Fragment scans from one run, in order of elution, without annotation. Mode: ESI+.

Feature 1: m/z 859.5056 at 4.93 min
229.154 (1000); 314.171 (482); 183.149 (287); 217.120 (252); 197.128 (250); 169.133 (226); 211.144 (215); 226.118 (211); 340.164 (184); 226.155 (182); 227.103 (179); 86.096 (176); 258.109 (174); 516.282 (167); 129.102 (161); 70.065 (157); 230.159 (133); 199.109 (129)

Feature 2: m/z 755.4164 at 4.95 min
116.070 (1000); 187.144 (615); 215.139 (569); 323.172 (444); 183.149 (430); 211.145 (426); 310.213 (391); 86.096 (355); 110.071 (346); 226.118 (333); 197.129 (304); 159.092 (282); 227.104 (264); 737.441 (254); 438.237 (248); 670.278 (230); 70.065 (227); 737.941 (224)

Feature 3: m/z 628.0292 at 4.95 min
136.075 (1000); 292.130 (644); 181.097 (561); 231.170 (436); 86.096 (345); 169.133 (324); 421.174 (299); 197.129 (228); 183.149 (214); 275.103 (208); 70.066 (175); 258.109 (122); 293.132 (119); 211.144 (106); 118.086 (102); 137.079 (91); 617.296 (82); 264.134 (77)

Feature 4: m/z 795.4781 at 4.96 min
227.103 (1000); 183.149 (927); 226.155 (770); 169.134 (710); 197.129 (675); 231.170 (671); 211.144 (640); 280.166 (611); 199.108 (586); 70.065 (571); 86.097 (566); 326.172 (537); 795.479 (533); 129.102 (453); 441.308 (446); 393.249 (439); 428.214 (432); 226.119 (412)

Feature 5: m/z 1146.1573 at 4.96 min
314.172 (1000); 296.198 (904); 838.506 (881); 395.267 (832); 197.129 (708); 169.133 (545); 1146.154 (542); 444.248 (494); 941.039 (439); 941.541 (415); 244.165 (375); 939.543 (367); 226.119 (358); 298.179 (353); 541.302 (349); 839.508 (344); 739.437 (342); 508.278 (337)

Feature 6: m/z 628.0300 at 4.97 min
136.076 (1000); 292.130 (629); 181.097 (589); 231.171 (419); 86.096 (332); 169.134 (328); 421.174 (263); 197.129 (227); 70.065 (203); 183.149 (182); 275.103 (162); 258.108 (116); 137.079 (115); 293.134 (108); 211.145 (104); 118.086 (96); 258.077 (83); 245.115 (79)

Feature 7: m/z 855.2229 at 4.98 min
217.119 (1000); 314.172 (359); 183.150 (282); 304.151 (196); 211.145 (194); 298.177 (193); 323.173 (166); 70.065 (142); 197.129 (137); 86.097 (135); 215.140 (127); 187.145 (116); 218.122 (114); 310.215 (104); 226.119 (102); 226.156 (96); 514.291 (93); 129.103 (91)

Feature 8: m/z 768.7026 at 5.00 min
226.156 (1000); 701.425 (872); 583.328 (858); 637.692 (799); 199.181 (716); 637.358 (693); 541.302 (667); 129.102 (634); 638.026 (538); 737.425 (492); 245.130 (454); 227.175 (444); 523.291 (436); 455.268 (405); 377.206 (404); 325.226 (395); 86.097 (387); 440.253 (356)

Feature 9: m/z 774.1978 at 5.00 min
226.156 (1000); 199.181 (851); 701.425 (633); 129.102 (626); 86.097 (579); 183.150 (569); 583.328 (538); 227.103 (515); 360.195 (471); 217.135 (400); 637.692 (398); 227.176 (397); 211.145 (387); 245.130 (377); 637.359 (366); 197.128 (365); 325.225 (343); 541.303 (341)

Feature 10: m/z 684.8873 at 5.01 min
199.145 (1000); 583.328 (710); 227.103 (698); 171.150 (669); 150.058 (339); 455.268 (332); 263.144 (314); 342.183 (298); 199.108 (269); 489.241 (258); 584.330 (247); 86.097 (217); 245.130 (185); 340.190 (173); 427.274 (162); 298.214 (159); 472.294 (151); 555.335 (150)

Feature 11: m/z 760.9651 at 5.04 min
360.195 (1000); 263.141 (479); 361.198 (230); 541.303 (103); 197.130 (86); 264.145 (75); 227.104 (71); 440.255 (66); 523.293 (64); 169.135 (62); 183.150 (60); 70.065 (59); 296.198 (55); 211.146 (54); 226.156 (54); 312.195 (53); 294.184 (46); 340.166 (43)

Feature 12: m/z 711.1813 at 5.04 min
471.333 (1000); 226.157 (925); 583.328 (657); 199.182 (603); 86.097 (518); 129.103 (478); 541.304 (421); 120.081 (415); 197.129 (410); 183.150 (398); 217.134 (396); 227.104 (375); 227.174 (375); 245.131 (350); 523.292 (331); 169.135 (329); 211.146 (322); 455.271 (319)

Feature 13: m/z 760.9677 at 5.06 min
360.196 (1000); 263.142 (498); 361.198 (213); 264.146 (97); 541.305 (96); 197.130 (86); 227.105 (84); 169.135 (71); 70.066 (63); 523.295 (63); 296.200 (63); 440.255 (61); 312.195 (61); 211.145 (58); 183.150 (57); 294.184 (54); 226.157 (50); 340.166 (42)

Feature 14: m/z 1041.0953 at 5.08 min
340.166 (1000); 453.251 (558); 927.018 (478); 926.518 (432); 566.337 (426); 229.157 (375); 226.121 (337); 988.564 (318); 927.520 (260); 613.344 (239); 425.256 (210); 989.568 (200); 681.403 (197); 213.162 (193); 312.171 (190); 864.470 (170); 341.169 (162); 136.077 (162)

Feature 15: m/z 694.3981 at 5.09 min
340.166 (1000); 136.077 (828); 226.158 (776); 129.103 (620); 86.097 (620); 226.121 (598); 185.166 (554); 70.066 (551); 217.136 (516); 227.106 (504); 284.176 (504); 245.132 (494); 120.081 (485); 509.326 (462); 183.151 (443); 213.161 (436); 453.252 (423); 299.139 (422)

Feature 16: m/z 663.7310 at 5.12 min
245.117 (1000); 583.333 (385); 342.186 (240); 199.183 (199); 455.271 (177); 541.307 (176); 120.081 (137); 246.120 (137); 217.135 (133); 86.097 (132); 523.299 (131); 70.066 (119); 584.334 (115); 211.146 (114); 183.151 (109); 427.276 (108); 312.195 (102); 296.200 (99)

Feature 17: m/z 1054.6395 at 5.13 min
1054.638 (1000); 647.350 (591); 292.133 (495); 227.179 (442); 428.221 (438); 421.178 (370); 441.314 (353); 136.077 (330); 199.183 (257); 518.305 (243); 648.354 (224); 258.112 (221); 534.265 (204); 390.245 (178); 956.561 (175); 211.147 (159); 181.099 (150); 619.355 (134)

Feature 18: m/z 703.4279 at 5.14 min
231.174 (1000); 136.077 (996); 227.178 (943); 292.133 (894); 86.098 (871); 199.183 (837); 421.178 (477); 181.099 (416); 647.350 (415); 258.112 (380); 183.152 (340); 129.103 (332); 169.135 (328); 211.147 (274); 197.131 (270); 70.066 (269); 390.245 (222); 648.355 (212)

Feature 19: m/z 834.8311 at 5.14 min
136.077 (1000); 120.082 (575); 86.097 (558); 169.135 (545); 231.173 (407); 197.131 (356); 292.134 (290); 201.126 (281); 226.122 (269); 226.158 (251); 183.151 (251); 173.131 (244); 211.146 (236); 258.112 (231); 354.220 (215); 129.103 (203); 101.072 (199); 421.178 (180)

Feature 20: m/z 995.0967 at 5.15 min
136.077 (1000); 197.131 (795); 169.136 (754); 231.174 (748); 86.098 (662); 245.117 (625); 292.133 (505); 583.332 (471); 296.201 (469); 441.314 (430); 183.151 (408); 211.147 (403); 120.082 (376); 957.560 (370); 908.536 (367); 226.122 (366); 730.963 (358); 258.112 (354)

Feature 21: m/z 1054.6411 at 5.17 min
1054.641 (1000); 647.351 (896); 292.134 (757); 428.222 (694); 441.315 (662); 227.179 (592); 136.078 (536); 421.180 (509); 199.183 (382); 211.147 (354); 648.354 (347); 183.152 (312); 518.309 (305); 258.112 (296); 181.099 (290); 169.137 (278); 197.131 (258); 231.175 (240)

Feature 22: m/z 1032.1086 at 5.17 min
169.136 (1000); 197.132 (854); 136.078 (747); 342.245 (649); 681.431 (603); 310.218 (600); 995.626 (564); 681.933 (481); 120.082 (426); 258.113 (412); 292.134 (411); 183.152 (398); 185.167 (386); 211.147 (364); 421.179 (353); 213.163 (352); 86.098 (320); 996.625 (287)

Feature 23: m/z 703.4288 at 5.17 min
129.104 (1000); 136.077 (898); 86.098 (541); 292.135 (391); 199.183 (387); 231.175 (360); 227.179 (318); 70.066 (275); 120.082 (260); 197.131 (230); 159.094 (228); 258.113 (207); 84.082 (205); 169.135 (204); 183.152 (201); 181.099 (182); 226.122 (180); 226.158 (167)

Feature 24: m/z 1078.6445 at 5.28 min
261.164 (1000); 1078.641 (913); 374.251 (561); 342.244 (490); 1052.646 (468); 794.422 (430); 233.169 (382); 120.083 (366); 421.180 (320); 1053.648 (303); 197.132 (276); 211.147 (262); 292.135 (250); 183.152 (236); 169.136 (218); 136.077 (212); 795.430 (192); 375.255 (186)

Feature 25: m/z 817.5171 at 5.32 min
473.285 (1000); 474.288 (292); 376.230 (170); 541.309 (90); 245.132 (86); 342.187 (75); 120.082 (70); 217.137 (69); 279.175 (64); 211.148 (64); 440.259 (59); 767.481 (58); 183.152 (54); 475.292 (52); 360.199 (52); 523.299 (49); 312.198 (47); 197.131 (43)

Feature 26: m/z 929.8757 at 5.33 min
360.198 (1000); 183.152 (381); 120.082 (347); 263.144 (317); 169.136 (314); 298.183 (301); 211.147 (293); 197.132 (281); 136.077 (267); 361.203 (213); 226.123 (202); 323.178 (188); 280.170 (173); 181.100 (170); 70.066 (167); 86.098 (157); 215.143 (144); 296.202 (140)

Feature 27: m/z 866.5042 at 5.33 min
231.174 (1000); 519.274 (806); 143.120 (736); 604.329 (596); 483.755 (553); 169.136 (533); 136.078 (469); 86.098 (467); 604.828 (436); 292.135 (422); 120.083 (415); 183.152 (400); 171.115 (398); 519.776 (389); 211.148 (383); 197.131 (379); 677.864 (330); 258.113 (324)

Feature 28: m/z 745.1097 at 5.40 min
583.334 (1000); 227.106 (783); 455.273 (438); 541.308 (438); 199.183 (435); 584.337 (382); 263.146 (366); 342.187 (357); 86.097 (356); 199.110 (352); 150.060 (346); 227.179 (302); 489.246 (297); 737.433 (284); 245.132 (266); 523.297 (249); 340.193 (224); 312.197 (220)

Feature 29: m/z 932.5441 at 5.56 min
136.077 (1000); 169.135 (775); 231.173 (746); 183.151 (640); 197.131 (608); 211.147 (575); 86.097 (477); 914.531 (471); 441.312 (448); 292.133 (402); 298.181 (389); 801.446 (377); 310.216 (372); 258.112 (362); 120.082 (362); 70.066 (351); 181.100 (334); 421.177 (292)

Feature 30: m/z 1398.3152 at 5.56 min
1398.314 (1000); 541.289 (236); 441.312 (233); 688.357 (229); 1151.712 (229); 801.446 (216); 914.529 (205); 470.249 (203); 410.245 (195); 339.207 (191); 557.318 (153); 1152.716 (142); 251.152 (142); 670.397 (129); 364.240 (128); 211.148 (128); 915.533 (123); 783.490 (120)

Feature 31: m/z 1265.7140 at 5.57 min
491.258 (1000); 735.382 (964); 806.419 (603); 326.176 (571); 227.105 (485); 736.385 (436); 807.425 (346); 492.259 (260); 1265.708 (212); 570.302 (205); 471.233 (150); 199.110 (129); 245.130 (126); 298.181 (123); 905.487 (110); 265.158 (99); 737.391 (99); 727.406 (92)

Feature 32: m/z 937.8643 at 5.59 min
183.152 (1000); 136.077 (809); 169.136 (791); 211.146 (790); 86.097 (727); 120.082 (650); 197.131 (639); 298.181 (533); 342.242 (461); 226.158 (418); 323.174 (408); 410.246 (406); 339.207 (396); 310.218 (381); 231.171 (373); 292.133 (323); 251.154 (292); 280.168 (292)

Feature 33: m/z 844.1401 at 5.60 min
120.082 (1000); 183.151 (957); 136.077 (937); 86.097 (741); 211.146 (730); 169.135 (726); 298.179 (696); 323.174 (592); 187.146 (583); 197.130 (581); 70.066 (536); 226.121 (490); 737.947 (462); 181.099 (454); 280.169 (441); 310.216 (430); 215.142 (423); 231.173 (404)

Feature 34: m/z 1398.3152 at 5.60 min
1398.320 (1000); 364.239 (694); 251.154 (661); 183.150 (393); 441.313 (379); 211.144 (340); 1151.713 (331); 339.206 (249); 1264.785 (234); 342.191 (232); 541.298 (229); 801.448 (227); 470.250 (219); 1152.706 (206); 914.530 (206); 197.130 (205); 324.230 (202); 410.241 (202)

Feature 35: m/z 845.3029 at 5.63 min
183.151 (1000); 120.082 (855); 136.076 (815); 298.178 (780); 211.146 (727); 226.121 (721); 323.176 (688); 86.097 (688); 181.099 (652); 169.135 (625); 187.146 (607); 215.142 (550); 70.066 (525); 231.172 (505); 197.130 (488); 737.443 (441); 226.156 (440); 280.169 (423)

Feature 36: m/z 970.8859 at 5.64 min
339.206 (1000); 231.172 (919); 183.150 (775); 211.146 (609); 169.135 (603); 136.076 (602); 441.311 (547); 197.130 (457); 86.097 (430); 219.082 (396); 292.133 (389); 410.245 (375); 344.130 (329); 656.311 (303); 70.066 (285); 247.078 (281); 258.110 (277); 670.400 (271)

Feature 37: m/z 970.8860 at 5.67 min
231.172 (1000); 183.150 (929); 339.207 (789); 169.135 (779); 211.146 (724); 219.081 (565); 136.075 (548); 197.129 (530); 410.244 (519); 86.097 (492); 258.113 (464); 441.312 (417); 120.082 (398); 344.132 (388); 181.099 (373); 292.133 (363); 298.180 (355); 803.384 (342)

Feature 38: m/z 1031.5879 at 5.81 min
183.151 (1000); 120.082 (720); 211.146 (704); 323.173 (683); 298.179 (588); 197.129 (454); 310.214 (447); 136.077 (443); 280.167 (422); 231.173 (381); 169.134 (359); 86.096 (356); 181.098 (349); 268.133 (333); 70.066 (322); 226.119 (321); 215.140 (320); 968.873 (266)

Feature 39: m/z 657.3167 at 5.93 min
657.315 (1000); 413.183 (586); 453.214 (270); 137.058 (197); 209.079 (184); 123.043 (165); 267.125 (135); 454.219 (104); 227.101 (90); 251.126 (84); 245.137 (77); 414.186 (74); 72.080 (72); 193.087 (64); 307.151 (64); 181.084 (63); 255.127 (62); 123.082 (60)

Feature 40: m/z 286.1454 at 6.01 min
201.056 (1000); 135.045 (254); 171.045 (240); 115.055 (218); 143.051 (216); 202.059 (145); 286.146 (106); 159.044 (80); 173.060 (63); 151.099 (57); 172.048 (34); 123.081 (32); 112.078 (27); 144.054 (26); 136.046 (25); 97.066 (24); 139.007 (23); 116.057 (21)

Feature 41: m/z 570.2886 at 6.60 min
385.276 (1000); 386.280 (301); 123.042 (231); 105.069 (143); 137.059 (142); 181.084 (117); 107.085 (110); 119.086 (107); 123.082 (106); 117.070 (102); 165.052 (95); 387.285 (95); 121.064 (92); 179.106 (89); 195.100 (89); 109.101 (87); 179.069 (84); 133.102 (83)

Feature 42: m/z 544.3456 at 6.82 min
184.074 (1000); 104.107 (247); 483.253 (202); 544.345 (155); 185.077 (86); 86.096 (79); 526.328 (68); 209.081 (63); 237.111 (59); 123.041 (53); 137.059 (53); 125.001 (52); 283.118 (52); 139.008 (51); 223.094 (51); 197.080 (49); 484.251 (49); 181.084 (47)

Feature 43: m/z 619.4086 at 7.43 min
540.011 (1000); 619.409 (513); 477.993 (383); 558.022 (319); 475.998 (197); 393.975 (195); 455.991 (172); 413.978 (121); 415.974 (104); 331.955 (88); 541.013 (72); 351.963 (67); 289.945 (58); 457.989 (54); 353.960 (43); 290.928 (42); 269.938 (41); 352.947 (38)

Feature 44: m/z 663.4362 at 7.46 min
663.434 (1000); 345.150 (124); 137.056 (121); 123.040 (112); 197.078 (94); 209.079 (79); 237.111 (61); 179.072 (51); 195.098 (49); 212.104 (47); 221.116 (47); 268.226 (45); 349.173 (45); 293.135 (43); 359.166 (42); 346.159 (41); 295.156 (41); 271.113 (39)

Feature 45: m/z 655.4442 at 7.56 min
339.217 (1000); 340.219 (216); 237.112 (114); 209.080 (99); 339.141 (97); 283.115 (86); 223.095 (78); 341.153 (76); 125.020 (67); 137.058 (65); 197.078 (65); 307.156 (64); 295.154 (61); 337.202 (58); 181.083 (58); 193.082 (52); 367.180 (52); 323.152 (49)

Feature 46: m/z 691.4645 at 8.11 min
691.464 (1000); 237.111 (226); 123.041 (210); 137.056 (188); 209.077 (123); 311.151 (115); 197.079 (114); 357.156 (108); 597.486 (102); 223.094 (101); 575.511 (93); 265.106 (90); 293.133 (88); 211.096 (84); 195.100 (82); 271.118 (80); 339.144 (79); 253.104 (76)

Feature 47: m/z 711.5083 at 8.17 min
367.246 (1000); 368.249 (185); 123.042 (156); 137.057 (85); 209.079 (84); 367.178 (73); 223.096 (69); 237.108 (61); 327.143 (50); 369.154 (48); 369.248 (46); 307.154 (44); 365.158 (44); 207.101 (41); 397.191 (39); 239.090 (37); 195.098 (35); 193.084 (34)

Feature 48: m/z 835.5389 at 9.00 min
184.074 (1000); 575.507 (688); 576.511 (270); 577.514 (56); 185.076 (53); 239.238 (33); 263.238 (28); 123.118 (22)

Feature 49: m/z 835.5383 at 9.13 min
575.507 (1000); 184.074 (850); 576.510 (415); 577.514 (85); 239.237 (44); 185.076 (41); 263.239 (40); 109.101 (31); 313.273 (25); 95.085 (24); 123.116 (21)

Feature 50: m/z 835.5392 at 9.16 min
575.507 (1000); 184.074 (762); 576.509 (409); 577.513 (93); 239.238 (50); 95.085 (46); 313.275 (40); 185.077 (39); 263.238 (38); 123.116 (30); 109.101 (27); 81.070 (23)

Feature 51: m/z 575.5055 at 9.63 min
575.507 (1000); 197.077 (497); 123.042 (489); 137.058 (343); 267.122 (341); 573.476 (302); 237.109 (296); 181.083 (246); 81.069 (237); 193.082 (234); 323.148 (234); 95.087 (218); 329.159 (203); 311.150 (195); 221.116 (189); 572.471 (188); 195.099 (183); 165.053 (178)

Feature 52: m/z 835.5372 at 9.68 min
184.074 (1000); 575.506 (619); 576.508 (263); 577.515 (56); 185.077 (53); 239.236 (39); 263.239 (31); 123.041 (26); 313.274 (26); 95.085 (26); 125.000 (26); 197.080 (25); 137.058 (24); 209.078 (23)

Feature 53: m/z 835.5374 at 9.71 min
184.073 (1000); 575.505 (582); 576.508 (271); 185.077 (54); 577.512 (51); 239.237 (44); 123.042 (26); 197.080 (24); 209.080 (24); 263.236 (21)

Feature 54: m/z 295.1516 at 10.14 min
237.110 (1000); 179.068 (936); 293.133 (287); 295.149 (237); 235.094 (222); 137.095 (216); 123.080 (185); 238.113 (177); 109.102 (173); 123.042 (171); 181.085 (170); 121.101 (155); 180.071 (151); 207.100 (143); 195.101 (120); 205.083 (110); 109.065 (106); 249.112 (103)

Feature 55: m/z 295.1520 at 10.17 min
179.067 (1000); 237.108 (994); 235.093 (291); 295.149 (213); 235.128 (204); 109.064 (184); 293.136 (181); 137.096 (178); 123.080 (172); 207.099 (170); 109.101 (166); 137.057 (162); 195.099 (157); 180.071 (137); 293.173 (124); 125.059 (118); 123.041 (114); 145.101 (104)

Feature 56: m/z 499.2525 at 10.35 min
123.041 (1000); 237.109 (705); 137.057 (536); 181.084 (521); 197.078 (367); 251.125 (354); 253.104 (347); 121.062 (332); 295.153 (330); 209.077 (316); 223.094 (316); 195.100 (313); 179.067 (277); 311.144 (240); 193.087 (232); 499.257 (214); 177.087 (212); 255.119 (208)

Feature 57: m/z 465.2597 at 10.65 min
465.266 (1000); 210.102 (387); 408.193 (310); 211.109 (269); 237.112 (149); 209.078 (145); 254.153 (132); 212.117 (118); 109.101 (115); 123.042 (115); 303.151 (110); 181.085 (98); 193.084 (94); 267.121 (90); 277.145 (89); 295.150 (88); 123.079 (83); 463.265 (82)

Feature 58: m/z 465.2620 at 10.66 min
465.265 (1000); 210.103 (415); 211.109 (319); 408.194 (285); 254.154 (200); 237.108 (163); 123.041 (156); 407.191 (130); 212.116 (127); 209.077 (124); 193.082 (118); 123.080 (111); 97.065 (109); 179.068 (106); 181.085 (100); 303.150 (98); 293.137 (94); 221.116 (85)

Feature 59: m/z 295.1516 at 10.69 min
237.109 (1000); 179.068 (982); 123.080 (409); 235.094 (389); 295.151 (266); 109.102 (265); 195.101 (219); 293.138 (214); 95.086 (212); 137.096 (209); 235.131 (193); 123.041 (178); 107.085 (175); 207.098 (135); 163.110 (126); 123.115 (102); 191.109 (101); 109.064 (99)

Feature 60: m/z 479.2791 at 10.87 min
479.283 (1000); 224.118 (365); 225.126 (215); 422.211 (182); 254.154 (130); 237.110 (127); 123.042 (107); 123.080 (107); 421.208 (107); 226.132 (88); 109.101 (80); 303.148 (80); 251.124 (80); 91.054 (79); 181.084 (78); 423.216 (70); 223.095 (69); 106.066 (67)

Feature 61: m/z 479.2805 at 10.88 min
479.281 (1000); 224.118 (366); 225.125 (258); 422.212 (131); 421.203 (122); 181.088 (114); 226.132 (113); 123.042 (104); 254.152 (103); 91.054 (92); 303.147 (91); 237.110 (84); 374.224 (83); 123.079 (76); 179.067 (75); 119.060 (70); 334.134 (70); 423.215 (68)

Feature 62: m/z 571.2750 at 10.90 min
123.042 (1000); 237.108 (582); 123.079 (505); 137.057 (500); 311.145 (455); 197.079 (414); 329.156 (394); 193.083 (381); 195.098 (367); 209.078 (303); 295.151 (287); 223.094 (272); 181.083 (272); 97.064 (255); 295.116 (251); 269.136 (245); 139.075 (242); 211.091 (237)

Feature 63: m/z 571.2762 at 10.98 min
123.042 (1000); 137.056 (643); 181.084 (607); 237.109 (557); 329.158 (541); 197.079 (523); 179.069 (466); 123.080 (432); 295.151 (392); 569.293 (382); 179.103 (378); 251.126 (364); 221.112 (363); 195.100 (358); 311.146 (347); 209.079 (345); 267.119 (331); 265.106 (326)

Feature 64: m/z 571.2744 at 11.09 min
123.041 (1000); 137.057 (738); 209.079 (604); 329.158 (555); 197.079 (516); 195.099 (394); 181.082 (374); 193.083 (364); 295.149 (364); 311.146 (347); 237.110 (343); 179.104 (309); 323.144 (289); 283.116 (278); 223.096 (268); 569.490 (260); 123.079 (247); 255.119 (247)

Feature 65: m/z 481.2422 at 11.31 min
479.282 (1000); 123.080 (411); 225.125 (345); 237.109 (343); 123.041 (319); 181.083 (274); 137.058 (262); 224.118 (258); 209.079 (237); 193.083 (212); 293.134 (187); 481.241 (180); 251.126 (178); 295.150 (175); 223.093 (171); 137.093 (170); 254.152 (156); 163.074 (155)

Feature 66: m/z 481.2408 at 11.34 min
479.282 (1000); 123.041 (471); 224.119 (341); 225.125 (336); 237.110 (323); 181.085 (299); 195.097 (271); 193.083 (204); 251.123 (192); 123.080 (189); 235.130 (171); 295.149 (169); 97.064 (168); 179.067 (161); 209.078 (156); 421.205 (150); 481.242 (143); 223.096 (135)

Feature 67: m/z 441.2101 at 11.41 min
123.041 (1000); 237.111 (590); 123.081 (564); 137.058 (452); 209.078 (449); 181.084 (389); 197.080 (373); 195.097 (338); 251.125 (310); 235.131 (300); 267.119 (284); 193.083 (282); 179.066 (280); 223.094 (277); 97.065 (248); 137.093 (231); 121.063 (215); 179.106 (206)

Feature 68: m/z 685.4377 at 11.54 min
685.437 (1000); 123.041 (39); 341.159 (24); 329.158 (21); 209.077 (21); 683.593 (20); 323.143 (19); 137.057 (19); 237.109 (18); 295.151 (18); 381.192 (17); 197.079 (17); 181.082 (16); 311.145 (16); 267.122 (15); 369.191 (15); 325.163 (14); 193.083 (14)

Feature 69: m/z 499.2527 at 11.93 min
123.041 (1000); 237.108 (592); 195.097 (464); 181.082 (441); 197.078 (432); 209.078 (399); 253.105 (399); 193.084 (395); 137.058 (335); 251.123 (332); 223.092 (321); 165.052 (319); 235.135 (312); 179.104 (308); 179.067 (283); 267.120 (275); 255.122 (264); 97.064 (250)

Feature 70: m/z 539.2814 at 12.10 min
282.279 (1000); 237.108 (384); 123.041 (381); 299.307 (223); 181.084 (220); 295.151 (217); 283.280 (199); 537.265 (193); 295.116 (185); 293.137 (182); 193.084 (181); 195.097 (181); 253.103 (175); 251.124 (169); 277.145 (163); 281.294 (155); 209.077 (148); 267.118 (147)

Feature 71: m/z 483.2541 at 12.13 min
123.041 (1000); 209.078 (825); 237.108 (778); 181.082 (646); 223.095 (455); 295.150 (394); 235.131 (375); 137.055 (366); 195.098 (351); 179.067 (349); 481.243 (328); 163.071 (326); 351.174 (292); 251.124 (273); 121.060 (264); 483.258 (261); 179.104 (253); 165.052 (244)

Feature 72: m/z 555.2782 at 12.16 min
123.041 (1000); 237.111 (557); 209.079 (542); 295.151 (528); 195.099 (494); 311.147 (475); 181.082 (466); 235.131 (464); 197.078 (440); 193.084 (435); 251.124 (417); 179.066 (374); 555.278 (353); 295.116 (334); 137.057 (329); 223.093 (304); 177.089 (303); 323.150 (257)

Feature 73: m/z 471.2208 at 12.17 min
209.079 (1000); 123.041 (977); 197.078 (568); 237.108 (460); 181.085 (450); 223.092 (379); 193.082 (351); 267.117 (301); 137.057 (250); 283.117 (243); 179.069 (223); 251.125 (218); 121.061 (215); 253.102 (215); 207.098 (206); 179.102 (185); 271.115 (184); 251.090 (184)

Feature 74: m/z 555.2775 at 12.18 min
123.041 (1000); 181.084 (703); 237.111 (497); 295.151 (474); 251.125 (418); 197.079 (391); 209.079 (376); 253.104 (369); 193.084 (365); 311.147 (343); 195.099 (319); 295.114 (313); 137.059 (286); 267.121 (275); 179.069 (244); 249.112 (203); 235.127 (200); 255.118 (200)

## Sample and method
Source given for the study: food metagenome
Instrument: maXis
Study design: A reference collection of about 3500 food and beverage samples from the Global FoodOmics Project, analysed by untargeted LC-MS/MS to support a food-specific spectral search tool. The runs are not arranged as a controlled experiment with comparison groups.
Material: food and beverage
Method: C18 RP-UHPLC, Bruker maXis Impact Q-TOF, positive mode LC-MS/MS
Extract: ethanol
Data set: Global Foodomics dataset 3500
